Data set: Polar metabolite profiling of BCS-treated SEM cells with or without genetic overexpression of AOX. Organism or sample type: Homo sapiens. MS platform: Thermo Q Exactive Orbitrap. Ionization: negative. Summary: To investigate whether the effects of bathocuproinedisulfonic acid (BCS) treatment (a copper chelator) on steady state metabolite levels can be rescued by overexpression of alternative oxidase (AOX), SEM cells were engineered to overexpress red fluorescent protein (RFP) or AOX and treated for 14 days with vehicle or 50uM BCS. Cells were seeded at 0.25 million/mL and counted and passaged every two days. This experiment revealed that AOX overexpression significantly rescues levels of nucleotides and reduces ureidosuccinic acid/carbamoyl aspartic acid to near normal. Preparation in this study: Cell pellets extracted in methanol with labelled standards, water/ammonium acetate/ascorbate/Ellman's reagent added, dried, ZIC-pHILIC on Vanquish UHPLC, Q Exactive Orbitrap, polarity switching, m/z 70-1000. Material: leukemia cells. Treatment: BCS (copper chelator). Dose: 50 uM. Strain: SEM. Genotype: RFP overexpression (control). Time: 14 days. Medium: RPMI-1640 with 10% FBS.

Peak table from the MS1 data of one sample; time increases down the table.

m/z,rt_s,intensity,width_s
346.980,142,5.9e4,6
577.123,142,1.2e5,6
742.954,142,8.1e4,8
243.160,142,7.5e4,9
93.034,144,3.0e5,24
127.040,144,7.5e4,11
114.019,144,6.1e4,9
399.015,145,6.9e4,12
75.009,145,1.2e6,141
187.061,145,1.0e5,36
172.991,147,1.0e5,11
662.982,147,8.1e4,11
111.020,147,6.8e4,11
151.040,148,4.6e5,29
80.965,148,4.3e5,176
178.984,148,3.5e5,18
118.041,148,7.5e4,36
113.061,148,6.9e4,27
211.098,148,6.7e4,6
768.555,148,6.1e4,12
422.996,149,8.1e5,3
379.007,149,7.9e5,3
646.987,149,1.9e5,5
333.014,149,1.2e5,6
350.975,149,9.8e4,4
137.024,150,1.6e5,21
136.016,150,1.0e5,12
151.001,150,9.1e4,11
337.991,151,1.8e5,12
605.970,151,7.1e5,12
290.990,151,2.3e5,12
96.970,151,1.6e5,97
426.956,151,1.5e5,11
172.142,151,7.0e4,15
198.954,151,5.9e4,9
182.987,153,1.3e6,15
179.000,153,4.4e5,17
148.988,153,2.9e5,20
148.986,153,1.1e5,6
149.009,153,9.6e4,20
100.985,153,9.3e4,15
167.038,153,7.2e4,12
306.019,153,7.1e4,14
211.134,153,6.3e4,6
145.087,153,6.1e4,8
165.019,154,3.8e5,108
183.995,154,1.4e5,15
154.015,154,9.3e4,17
130.017,154,7.8e4,24
199.134,154,7.7e4,26
627.954,155,6.8e4,15
178.984,156,4.8e5,33
171.066,156,1.5e5,77
151.000,156,8.6e4,9
218.984,156,7.5e4,8
258.921,156,6.9e4,12
379.006,157,4.8e5,3
422.996,157,4.0e5,3
178.928,157,2.4e5,20
74.991,157,2.1e5,108
148.945,157,1.6e5,15
180.999,157,1.4e5,9
646.987,157,1.1e5,3
149.044,157,9.6e4,8
384.980,157,8.1e4,13
163.077,157,8.1e4,14
213.077,157,7.0e4,9
141.056,157,6.9e4,8
103.040,157,6.2e4,14
398.970,157,6.1e4,21
118.030,157,5.9e4,14
135.971,159,1.5e5,14
123.045,159,8.3e4,11
155.108,159,6.3e4,15
161.046,159,6.2e4,21
470.949,160,1.3e5,35
115.004,160,9.7e4,29
93.019,160,8.9e4,49
284.956,160,8.2e4,23
138.990,160,6.2e4,14
179.055,162,2.5e5,8
143.071,162,2.4e5,92
200.002,162,2.0e5,18
222.973,162,1.3e5,9
262.974,162,1.3e5,10
112.988,162,1.3e5,71
93.001,162,1.1e5,30
200.174,162,7.2e4,8
145.014,162,6.6e4,33
109.041,162,6.4e4,12
413.942,163,6.9e5,18
83.014,163,3.9e5,9
371.061,163,1.7e5,11
410.960,163,1.4e5,20
98.025,163,1.1e5,21
534.994,163,8.5e4,14
196.007,163,8.0e4,12
220.147,163,6.8e4,3
127.015,163,6.6e4,11
261.937,165,1.1e6,14
170.009,165,2.1e5,9
179.058,165,1.5e5,15
151.001,165,1.1e5,18
183.983,165,1.1e5,14
337.980,165,1.0e5,15
389.986,165,1.0e5,15
123.008,165,9.8e4,8
127.040,165,8.2e4,26
133.017,165,7.9e4,18
173.045,165,7.1e4,9
171.995,165,5.9e4,6
126.011,166,8.5e5,15
148.988,166,3.0e5,17
128.009,166,2.8e5,15
180.996,166,2.8e5,60
310.003,166,2.6e5,12
148.945,166,1.5e5,9
223.980,166,1.5e5,62
131.035,166,1.3e5,84
135.045,166,8.2e4,15
382.948,166,7.9e4,9
182.009,166,7.4e4,12
146.025,166,5.9e4,6
179.000,168,5.4e5,62
179.989,168,3.6e5,54
178.928,168,2.4e5,8
148.023,168,2.4e5,68
384.963,168,2.1e5,14
192.067,168,1.7e5,32
72.009,168,1.7e5,9
714.927,168,1.6e5,26
549.950,168,1.5e5,17
137.036,168,1.4e5,69
150.998,168,1.3e5,17
96.977,168,1.1e5,23
194.007,168,7.1e4,18
114.019,168,6.8e4,23
469.956,169,2.1e5,41
170.990,169,1.2e5,5
429.022,169,1.0e5,11
159.066,169,9.4e4,20
221.082,169,6.4e4,6
223.069,169,5.9e4,11
484.926,170,1.3e5,35
446.907,170,7.5e4,53
447.036,170,7.4e4,45
122.007,171,7.1e5,50
260.028,171,4.6e5,21
76.970,171,2.2e5,63
127.004,171,1.1e5,42
344.979,171,6.1e4,9
446.920,172,6.6e4,29
136.994,172,1.2e6,63
194.011,172,1.0e6,87
149.994,172,3.4e5,62
379.007,172,1.7e5,5
244.946,172,1.4e5,21
130.017,172,1.3e5,17
179.005,172,1.0e5,12
306.966,172,9.8e4,22
219.969,172,9.6e4,50
139.994,172,8.4e4,6
227.021,172,6.0e4,8
434.070,173,8.4e4,47
442.932,174,5.8e5,26
224.986,174,1.9e5,9
149.043,174,1.7e5,8
157.051,174,1.2e5,78
116.035,174,7.8e4,20
145.123,174,6.1e4,8
259.532,175,1.4e6,25
449.970,175,2.8e5,46
139.023,175,1.6e5,35
170.991,175,1.0e5,6
96.977,175,7.9e4,8
155.071,175,7.6e4,15
468.953,177,1.2e6,42
224.978,177,9.2e5,54
122.995,177,4.7e5,69
353.049,177,4.4e5,12
179.991,177,4.2e5,63
105.019,177,2.5e5,71
165.997,177,2.3e5,51
110.025,177,1.8e5,83
148.946,177,1.6e5,9
190.054,177,1.4e5,21
184.991,177,1.2e5,11
178.051,177,1.2e5,12
440.955,177,1.1e5,26
444.928,177,8.8e4,30
282.252,177,7.1e4,9
578.126,177,6.1e4,6
447.022,178,6.2e4,39
500.921,178,1.0e5,39
166.015,178,8.4e4,11
163.077,178,6.9e4,14
178.984,180,5.7e5,26
148.988,180,3.1e5,11
133.994,180,2.9e5,60
76.970,180,2.1e5,11
